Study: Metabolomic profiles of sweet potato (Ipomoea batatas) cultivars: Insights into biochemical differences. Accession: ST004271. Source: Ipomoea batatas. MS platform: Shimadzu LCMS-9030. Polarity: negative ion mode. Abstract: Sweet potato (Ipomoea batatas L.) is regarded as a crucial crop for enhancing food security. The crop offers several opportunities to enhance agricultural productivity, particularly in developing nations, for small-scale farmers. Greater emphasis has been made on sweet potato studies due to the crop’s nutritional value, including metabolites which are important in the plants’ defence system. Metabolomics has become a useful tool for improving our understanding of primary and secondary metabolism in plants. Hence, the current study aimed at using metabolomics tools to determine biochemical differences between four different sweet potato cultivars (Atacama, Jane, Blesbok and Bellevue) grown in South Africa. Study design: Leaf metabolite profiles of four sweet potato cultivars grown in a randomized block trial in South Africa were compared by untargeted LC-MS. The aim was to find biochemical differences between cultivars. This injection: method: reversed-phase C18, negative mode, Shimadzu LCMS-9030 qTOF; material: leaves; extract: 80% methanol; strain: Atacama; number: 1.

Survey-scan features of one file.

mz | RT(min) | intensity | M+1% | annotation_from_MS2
813.0069 | 4.22 | 1.2e4 | - |
509.1673 | 4.23 | 1.2e4 | 27 | C24H29O12-
465.1773 | 4.24 | 5.2e3 | 31 |
505.2659 | 4.24 | 3.5e4 | - |
617.2253 | 4.25 | 7.2e3 | 38 |
506.2696 | 4.26 | 1.0e4 | - |
703.1317 | 4.27 | 1.3e4 | 39 |
503.2505 | 4.28 | 2.2e4 | 28 |
513.2018 | 4.28 | 5.4e3 | 29 |
573.1624 | 4.28 | 3.7e4 | 33 | C28H29O13-
311.1172 | 4.28 | 2.6e4 | - |
487.1616 | 4.28 | 5.1e3 | - |
461.2398 | 4.30 | 8.7e3 | - |
496.9477 | 4.30 | 5.1e3 | - |
619.2407 | 4.30 | 2.7e4 | 35 |
529.1725 | 4.30 | 1.3e4 | - | C27H29O11-
575.2512 | 4.30 | 1.3e4 | 39 |
565.1361 | 4.30 | 5.1e3 | - |
743.1633 | 4.31 | 1.6e4 | - |
327.0877 | 4.32 | 2.9e4 | 21 | C18H15O6-
463.2552 | 4.32 | 7.2e3 | - |
744.1668 | 4.32 | 7.0e3 | - |
579.2094 | 4.32 | 1.5e4 | 36 | C28H35O13-
939.6438 | 4.32 | 8.6e3 | 60 |
696.3245 | 4.32 | 6.0e3 | - |
949.6728 | 4.33 | 3.4e4 | 57 |
493.2120 | 4.33 | 5.4e3 | 28 |
379.0133 | 4.34 | 6.6e4 | 20 | C16H11O9S-
535.2193 | 4.34 | 6.1e4 | 29 | C27H35O11-
381.0621 | 4.34 | 1.7e4 | 26 |
577.2804 | 4.34 | 6.9e3 | 28 |
349.0503 | 4.35 | 7.6e3 | 19 |
375.2028 | 4.35 | 7.1e3 | - |
781.1096 | 4.36 | 6.5e3 | 48 |
945.2514 | 4.36 | 1.1e4 | 53 |
313.9655 | 4.37 | 9.5e3 | - |
299.0197 | 4.37 | 5.1e3 | - |
925.1521 | 4.38 | 2.2e4 | 48 |
453.1707 | 4.39 | 1.5e5 | 24 |
409.0241 | 4.39 | 5.1e5 | 23 | C17H13O10S-
467.1597 | 4.39 | 1.1e4 | 26 |
314.0431 | 4.40 | 7.1e3 | - |
759.2894 | 4.40 | 1.5e4 | 46 |
329.0668 | 4.40 | 1.0e4 | 24 |
841.0379 | 4.40 | 1.5e4 | 41 |
412.0266 | 4.40 | 7.8e3 | 30 |
715.2996 | 4.40 | 7.3e3 | - |
665.2827 | 4.41 | 1.9e4 | 38 | C33H45O14-
477.0114 | 4.42 | 9.3e3 | - |
431.0060 | 4.42 | 5.5e3 | 23 |
621.2927 | 4.44 | 5.4e3 | - |
573.0354 | 4.45 | 5.2e3 | 33 |
572.2546 | 4.46 | 8.5e3 | - |
361.0968 | 4.47 | 7.8e3 | 19 |
475.2192 | 4.49 | 1.7e4 | - |
433.2084 | 4.49 | 1.0e4 | 27 |
492.2970 | 4.49 | 6.9e3 | - | C27H42NO7-
414.1598 | 4.50 | 3.5e4 | 22 |
510.9629 | 4.51 | 9.5e3 | - |
487.2556 | 4.51 | 3.2e4 | 28 |
385.0934 | 4.52 | 3.4e4 | 22 |
505.2662 | 4.52 | 1.3e4 | 26 |
371.1384 | 4.52 | 5.7e3 | - |
421.0703 | 4.53 | 7.8e3 | 26 | C20H18ClO8-
403.1977 | 4.53 | 5.8e3 | 24 |
445.2448 | 4.54 | 1.2e4 | 26 |
537.1023 | 4.56 | 5.1e3 | 30 | C25H22NaO12-
357.0983 | 4.56 | 1.1e4 | 23 | C19H17O7-
327.2179 | 4.57 | 1.1e4 | 24 |
479.1962 | 4.57 | 1.7e4 | 27 |
343.0077 | 4.62 | 2.6e4 | 17 |
328.0592 | 4.62 | 5.8e3 | - |
522.9649 | 4.62 | 5.2e3 | 26 |
313.0356 | 4.63 | 5.3e3 | - |
939.1681 | 4.63 | 2.4e4 | 48 |
870.0727 | 4.63 | 2.9e4 | - |
423.3067 | 4.63 | 5.2e3 | 69 |
423.0400 | 4.64 | 6.7e5 | 37 | C18H15O10S-
423.5000 | 4.64 | 6.9e3 | 59 |
423.3385 | 4.64 | 6.0e3 | 43 |
343.0826 | 4.64 | 1.7e4 | - |
327.9771 | 4.64 | 1.4e4 | - |
295.1222 | 4.64 | 1.0e4 | 17 |
871.0709 | 4.65 | 1.4e4 | - |
869.0692 | 4.66 | 6.6e4 | - |
423.5209 | 4.66 | 7.4e3 | - |
213.1495 | 4.67 | 7.7e4 | - |
635.2356 | 4.67 | 1.1e4 | 40 | C31H39O14-
214.1531 | 4.68 | 1.0e4 | 17 |
343.0076 | 4.69 | 2.5e4 | 15 |
225.0719 | 4.69 | 5.2e3 | - |
491.0271 | 4.70 | 1.8e4 | - | C19H16NaO12S-
445.0218 | 4.70 | 1.1e4 | 23 |
563.2145 | 4.75 | 8.8e3 | 34 | C28H35O12-
727.2634 | 4.79 | 5.4e3 | 44 |
647.2721 | 4.80 | 9.5e3 | 38 |
207.1390 | 4.80 | 9.3e3 | 17 | C13H19O2-
393.0291 | 4.80 | 1.2e5 | 21 | C17H13O9S-
395.0089 | 4.88 | 5.1e3 | - | C16H11O10S-
293.1760 | 4.91 | 2.2e4 | 20 |
